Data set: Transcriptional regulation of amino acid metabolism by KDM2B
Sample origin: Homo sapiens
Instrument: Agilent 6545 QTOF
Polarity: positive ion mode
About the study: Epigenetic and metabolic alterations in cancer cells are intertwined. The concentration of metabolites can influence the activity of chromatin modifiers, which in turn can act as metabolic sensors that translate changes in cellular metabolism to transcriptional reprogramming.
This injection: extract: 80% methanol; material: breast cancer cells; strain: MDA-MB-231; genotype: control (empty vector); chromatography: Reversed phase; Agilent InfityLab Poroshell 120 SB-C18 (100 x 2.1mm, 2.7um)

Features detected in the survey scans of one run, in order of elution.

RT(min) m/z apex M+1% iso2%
1.18 338.8049 4.6e6 - -
1.18 498.6837 4.0e6 - -
1.18 112.8957 3.8e6 - -
1.18 232.8958 3.5e6 - -
1.18 500.6808 3.4e6 - -
1.18 330.7523 3.3e6 - -
1.18 228.0363 3.2e6 - -
1.18 398.7605 3.2e6 - -
1.18 438.7277 3.1e6 - -
1.18 212.8386 3.0e6 - -
1.18 214.8354 3.0e6 - -
1.18 150.9321 2.8e6 - -
1.18 210.8872 2.8e6 - -
1.18 388.7109 2.7e6 - -
1.18 290.8755 2.5e6 - -
1.18 454.7222 2.4e6 - -
1.18 434.6894 2.3e6 - -
1.18 444.7188 2.3e6 - -
1.18 558.6392 2.3e6 - -
1.18 296.8208 2.1e6 - -
1.18 394.7925 2.1e6 - -
1.18 328.7556 2.1e6 - -
1.18 448.6676 2.0e6 - -
1.18 452.7513 2.0e6 - -
1.18 556.6408 1.9e6 - -
1.18 154.8801 1.8e6 - -
1.18 616.5969 1.8e6 - -
1.18 516.6746 1.8e6 - -
1.18 510.7094 1.8e6 - -
1.19 206.0550 5.3e7 6 -
1.19 256.8201 2.7e7 - -
1.19 254.8234 2.2e7 - -
1.19 280.0913 1.7e7 7 -
1.19 196.8648 1.7e7 - -
1.19 198.8618 1.6e7 - -
1.19 140.9033 1.6e7 - -
1.19 314.7783 1.2e7 - -
1.19 372.7372 9.1e6 - -
1.19 312.7816 7.9e6 - -
1.19 374.7347 7.0e6 - -
1.19 432.6934 5.8e6 - -
1.19 430.6963 5.6e6 - -
1.19 200.8588 4.9e6 - -
1.19 370.7404 4.7e6 - -
1.19 340.8025 4.5e6 - -
1.19 456.7198 3.9e6 - -
1.19 490.6518 3.3e6 - -
1.19 396.7641 3.1e6 - -
1.19 488.6547 2.8e6 - -
1.19 428.6984 2.6e6 - -
1.19 222.0288 2.3e6 - -
1.19 458.7167 2.3e6 - -
1.19 157.1696 2.2e6 - -
1.19 492.6483 2.1e6 - -
1.19 546.6132 2.0e6 - -
1.19 514.6772 1.9e6 - -
1.19 285.9950 1.8e6 - -
1.20 219.0262 1.7e7 5 6
1.20 175.1185 1.5e7 5 -
1.20 264.0133 4.9e6 - -
1.20 260.8615 4.8e6 - -
1.20 318.8200 3.9e6 - -
1.20 112.0370 3.4e6 - -
1.20 156.0765 2.8e6 - -
1.20 248.9982 2.7e6 - -
1.20 329.9229 2.6e6 - -
1.20 548.6104 2.4e6 - -
1.20 436.7339 1.9e6 - -
1.20 331.9201 1.8e6 - -
1.21 184.0732 1.4e8 - -
1.21 104.1072 9.7e7 5 -
1.21 203.0522 9.3e7 7 -
1.21 147.0761 7.7e7 - -
1.21 130.0499 4.2e7 - -
1.21 169.0581 3.2e7 - -
1.21 90.0553 1.1e7 - -
1.21 191.0398 1.1e7 - -
1.21 271.9641 6.8e6 5 32
1.21 143.9878 6.7e6 - -
1.21 188.1753 6.4e6 - -
1.21 249.9821 6.0e6 - -
1.21 214.0055 6.0e6 6 -
1.21 142.0473 5.1e6 - -
1.21 164.0290 3.1e6 - -
1.21 218.1856 3.0e6 - -
1.21 318.9687 3.0e6 - -
1.21 320.9662 2.2e6 30 -
1.21 391.9235 2.2e6 - -
1.21 145.9848 2.1e6 - -
1.21 251.9792 1.9e6 - -
1.22 258.1094 4.6e7 8 -
1.22 192.0238 2.2e7 5 -
1.22 120.9660 2.0e7 - -
1.22 120.0655 1.4e7 5 -
1.22 333.9642 5.6e6 - -
1.22 261.0104 5.0e6 6 29
1.22 320.8643 3.9e6 - -
1.22 383.1152 3.8e6 20 -
1.22 310.9982 2.2e6 - -
1.22 380.9693 2.2e6 - -
1.22 140.0372 2.1e6 - -
1.22 207.9975 1.8e6 - -
1.23 137.0706 1.8e8 8 -
1.23 162.1121 6.8e7 7 -
1.23 170.0423 4.5e7 5 1
1.23 84.0448 8.6e6 - -
1.23 311.9819 8.0e6 5 -
1.23 102.0552 7.1e6 - -
1.23 126.0217 3.5e6 - -
1.23 152.0315 3.0e6 - -
1.23 326.0129 1.9e6 - -
1.24 148.0600 1.3e8 6 1
1.24 98.9844 1.2e8 - -
1.24 118.0862 2.1e7 6 -
1.24 262.9065 1.2e7 - -
1.24 290.0000 9.2e6 5 -
1.24 323.0102 7.9e6 6 3
1.24 198.0966 5.1e6 7 -
1.24 240.9242 4.5e6 - -
1.24 382.8647 4.4e6 - -
1.24 409.9584 3.9e6 - -
1.24 131.0103 3.4e6 - -
1.24 431.9411 3.2e6 - -
1.24 158.9215 2.7e6 - -
1.24 387.9774 2.2e6 - -
1.24 453.9232 2.0e6 - -
1.24 350.1051 1.8e6 - -
1.24 278.8803 1.7e6 - -
1.25 114.0663 2.3e7 - -
1.25 309.1282 4.9e6 - -
1.25 227.1245 3.1e6 - -
1.27 265.1107 2.4e7 13 5
1.27 122.0711 2.1e6 - -
1.29 132.0767 2.3e8 5 -
1.29 146.1173 1.6e7 - -
1.29 310.1126 4.8e6 12 -
1.29 129.0656 4.6e6 - -
1.29 263.1452 3.0e6 - -
1.29 154.0583 2.2e6 - -
1.30 332.0939 2.3e6 15 -
1.32 116.0707 5.8e8 6 -
1.32 231.1334 4.2e6 10 -
1.32 244.0787 2.7e6 - -
1.33 138.0523 2.4e7 5 -
1.33 179.0480 9.5e6 - -
1.33 162.0757 5.1e6 - -
1.33 201.0298 4.2e6 - -
1.33 160.0341 3.1e6 - -
1.33 161.0916 1.7e6 - -
1.33 185.0417 1.7e6 - -
1.34 145.0492 5.8e6 - -
1.36 652.0516 5.4e6 21 5
1.36 674.0340 3.5e6 18 4
1.36 90.9770 2.5e6 - -
1.36 127.0388 2.3e6 - -
1.36 219.0970 2.2e6 - -
1.37 134.0268 5.5e6 - -
1.37 630.0692 3.8e6 22 5
1.37 335.0941 2.4e6 14 -
1.39 551.9651 2.6e6 - -
1.39 296.0461 2.5e6 10 30
1.39 493.9823 2.4e6 12 -
1.40 450.0180 2.5e7 10 2
1.40 471.9996 8.3e6 10 2
1.40 324.0587 7.0e6 - -
1.40 529.9845 5.4e6 13 -
1.40 346.0398 2.9e6 - -
1.41 428.0360 4.1e7 11 2
1.41 118.0862 2.1e7 5 -
1.41 193.0637 9.8e6 - -
1.41 131.1177 7.6e6 - -
1.41 508.0015 5.3e6 11 -
1.41 128.0704 5.2e6 - -
1.41 277.1021 5.0e6 - -
1.41 175.1075 4.9e6 - -
1.41 278.1228 4.4e6 13 -
1.41 101.0600 3.8e6 - -
1.41 198.0887 3.4e6 - -
1.41 185.1282 3.1e6 20 -
1.41 194.0476 2.9e6 - -
1.41 100.0759 2.7e6 - -
1.41 560.0787 2.4e6 19 -
1.41 173.0916 2.2e6 - -
1.41 369.2484 2.1e6 17 -
1.41 161.1279 2.0e6 - -
1.42 444.0300 4.1e6 13 3
1.42 229.1179 2.5e6 10 -
1.43 160.1330 4.2e6 - -
1.43 466.0125 3.5e6 10 -
1.43 192.0322 2.7e6 - -
1.43 245.1127 2.5e6 10 -
1.45 157.0106 4.5e7 5 -
1.45 178.9923 1.4e7 - -
1.45 167.0923 4.3e6 8 -
1.45 146.0809 3.9e6 - -
1.45 242.6411 3.8e6 25 -
1.45 347.0242 3.6e6 14 -
1.45 325.0421 3.6e6 15 -
1.45 334.9954 1.7e6 9 -
1.46 141.0656 3.8e6 - -
1.46 244.0922 2.4e6 - -
1.46 200.9743 2.1e6 4 -
1.48 170.0422 1.1e7 5 -
1.48 106.0500 2.0e6 - -
1.51 162.0758 8.5e6 - -
1.51 254.5883 2.9e6 18 -
1.51 361.1817 2.7e6 12 -
1.53 140.0680 1.7e7 5 -
1.53 190.9923 1.9e6 - -
1.54 118.0862 5.2e8 5 -
1.54 204.1227 4.0e7 9 -
1.54 235.1640 1.8e6 13 -
1.55 348.0701 7.5e7 11 2
1.55 370.0509 1.8e7 10 2
1.55 392.0339 4.2e6 11 -
1.55 695.1307 2.0e6 24 -
1.57 219.1332 2.0e6 - -
1.58 136.0615 1.0e7 - -
1.58 338.1006 5.3e6 10 4
1.58 211.0682 3.6e6 8 -
1.60 189.0866 5.0e6 - -
1.61 364.0648 4.7e6 10 -
1.61 352.0537 3.0e6 - -
1.61 168.0650 2.5e6 - -
1.61 112.0506 1.8e6 - -
1.61 134.1174 1.8e6 - -
1.61 139.0499 1.8e6 - -
1.62 330.0724 3.6e7 10 4
1.62 346.0461 2.4e6 - -
1.63 637.1555 8.9e6 24 9
1.65 308.0910 1.4e9 11 5
1.65 615.1732 9.9e7 24 9
1.65 971.1968 7.1e6 38 16
1.65 179.0481 6.6e6 - -
1.65 233.0585 3.5e6 - -
1.66 102.1280 3.5e7 7 -
1.66 664.1157 3.1e7 23 6
1.66 290.0798 1.1e7 11 5
1.66 922.2579 7.2e6 45 25
1.66 332.5606 6.0e6 33 -
1.66 276.1183 3.9e6 11 -
1.66 340.0802 3.6e6 12 -
1.66 306.1298 3.4e6 - -
1.66 324.0856 2.4e6 - -
1.66 262.1280 2.1e6 10 -
1.67 280.1381 1.4e7 13 -
1.70 123.0552 1.7e7 6 -
1.70 176.0548 5.3e6 6 -
1.71 150.0580 1.6e8 6 4
1.71 133.0317 2.3e7 - -
1.71 104.0530 6.2e6 - -
1.72 81.0175 2.4e6 - -
1.72 172.0397 1.9e6 - -
1.73 170.0959 2.3e6 - -
1.74 166.0529 1.9e7 5 4
1.74 219.0970 6.2e6 8 -
1.74 171.1486 3.6e6 - -
1.74 247.1279 1.7e6 12 -
1.75 148.0425 2.6e7 5 -
1.75 189.1229 2.1e6 - -
1.79 210.0603 2.7e7 7 1
1.79 215.0155 1.3e7 7 1
1.79 193.0338 2.6e6 - -
1.79 129.0180 2.2e6 - -
1.79 233.1125 1.8e6 - -
1.80 249.0895 3.9e6 - -
1.80 344.0900 2.6e6 13 -
1.81 255.0801 2.4e6 18 -
1.81 509.1545 1.9e6 22 4
1.84 508.0016 2.9e6 - -
1.86 170.0809 7.7e7 9 -
1.86 152.0703 3.9e6 8 -
1.87 470.1430 3.2e7 18 4
1.87 492.1240 2.6e6 20 3
1.88 174.1598 6.9e6 - -
1.89 328.1050 2.1e6 11 -
1.89 156.0763 1.8e6 - -
1.91 274.0916 5.5e6 13 1
1.92 314.0841 1.9e6 13 -
1.95 130.0496 3.4e8 6 1
1.95 259.0925 5.6e7 12 1
1.95 152.0317 3.0e7 5 1
1.95 84.0449 1.7e7 5 -
1.95 281.0734 1.3e7 11 2
1.95 203.1023 3.3e6 - -
1.95 147.0761 2.5e6 - -
1.99 424.1014 3.0e7 14 3
1.99 446.0830 2.1e6 16 -
2.00 162.0758 3.1e6 - -
2.01 123.0552 5.8e7 7 -
2.03 380.1116 4.6e6 14 3
2.07 307.0830 1.2e8 25 -
2.07 219.1334 1.8e7 10 -
2.07 308.0808 9.3e6 24 -
2.07 408.1967 3.1e6 16 -
2.07 102.0552 1.8e6 - -
2.08 190.0707 9.5e7 8 1
2.08 613.1594 5.1e7 25 9
2.08 212.0526 1.7e7 7 -
2.08 401.1155 1.2e7 16 3
2.08 172.0602 8.6e6 7 -
2.08 235.1283 8.5e6 9 -
2.08 148.0601 4.2e6 6 -
2.08 379.1336 3.0e6 - -
2.08 228.0265 2.1e6 8 9
2.08 635.1391 2.1e6 24 10
2.10 260.1966 6.9e6 13 1
2.11 113.0346 3.9e6 - -
2.11 245.0764 3.1e6 9 -
2.15 322.0764 3.1e7 12 2
2.15 371.1436 1.0e7 18 2
2.15 320.0900 4.3e6 12 -
2.17 182.0810 4.0e8 10 -
2.17 165.0544 3.9e7 9 -
2.17 136.0754 3.4e7 9 -
2.17 503.1498 2.0e7 21 4
2.17 123.0439 1.2e7 8 -
2.17 119.0490 5.8e6 - -
2.17 147.0436 4.9e6 - -
2.17 344.0584 4.2e6 12 3
2.17 91.0545 3.7e6 8 -
2.17 95.0494 3.1e6 7 -
2.18 363.1540 1.6e7 20 3
2.18 204.0625 7.8e6 9 -
2.22 344.1331 3.4e6 17 3
2.23 220.0807 1.9e6 - -
2.23 296.0728 1.8e6 9 9
2.25 305.0969 6.7e6 11 -
2.25 123.0552 2.7e6 - -
2.31 338.1005 8.3e6 12 4
2.32 322.1064 1.5e7 12 4
2.32 388.1083 5.3e6 32 -
2.32 156.1381 2.6e6 - -
2.35 90.0553 2.0e6 - -
2.37 385.1283 1.9e7 14 3
2.37 193.0677 8.7e6 16 -
2.38 201.0650 2.4e6 18 -
2.39 401.1232 3.7e6 16 5
2.41 132.1017 7.8e8 6 -
2.41 86.0968 1.4e8 7 -
2.41 263.1960 7.0e6 15 -
2.41 154.0836 6.6e6 8 -
2.52 218.1383 1.8e7 11 -
2.54 220.0809 2.3e6 9 -
2.58 132.1017 8.0e8 6 -
2.58 86.0969 8.4e7 7 -
2.58 154.0836 5.8e6 6 -
2.59 263.1961 7.2e6 10 -
2.60 198.0869 4.0e6 9 -
2.76 380.1121 3.4e7 14 4
2.78 294.1543 7.0e6 13 2
2.87 268.1039 7.8e6 10 1
2.91 322.1064 3.7e6 12 4
2.92 146.0809 1.8e6 - -
2.92 86.0605 1.8e6 - -
2.97 137.0455 2.9e7 6 -
2.97 269.0876 2.5e7 12 1
2.97 314.1450 3.3e6 11 -
2.97 537.1692 2.1e6 22 4
2.97 291.0697 1.7e6 10 1
2.98 284.0986 6.4e6 12 1
3.01 666.1327 1.7e6 26 6
3.05 251.0690 2.2e6 8 4
3.06 261.1441 2.6e6 - -
3.10 194.0477 2.1e7 6 -
3.14 362.1011 4.3e6 12 4
3.18 203.1387 2.8e6 - -
3.30 499.1167 2.4e6 20 7
3.38 350.1008 1.9e6 13 4
3.51 209.0914 1.8e6 10 -
3.73 194.0477 2.3e6 - -
3.82 247.1285 2.3e6 11 -
3.87 107.0493 3.7e6 5 -
3.88 166.0861 9.3e8 10 -
3.88 120.0808 2.3e8 8 -
3.88 331.1647 2.2e7 19 2
3.88 103.0544 2.1e7 8 -
3.88 149.0594 5.2e6 8 -
3.88 188.0676 4.7e6 11 -
3.88 131.0489 4.6e6 - -
3.88 95.0494 2.5e6 - -
3.94 491.1434 2.1e6 23 4
4.12 434.1225 4.1e6 18 3
4.13 219.1333 3.4e6 10 -
4.17 328.1389 5.2e6 16 -
4.17 246.1443 3.8e6 10 -
4.21 232.1542 8.6e7 12 1
4.21 281.1492 1.9e6 16 -
4.39 203.1387 9.1e6 11 -
4.39 237.1230 3.6e6 - -
4.45 189.1230 1.8e6 - -
4.48 233.1490 3.4e6 11 -
4.53 220.1174 2.9e8 9 1
4.53 265.1754 7.2e6 12 -
4.53 242.0992 4.1e6 - -
4.53 202.1068 3.2e6 9 -
4.53 246.1134 2.8e6 - -
4.53 461.2102 2.0e6 23 3
4.55 291.1712 3.5e6 13 -
4.56 261.1437 7.4e6 12 -
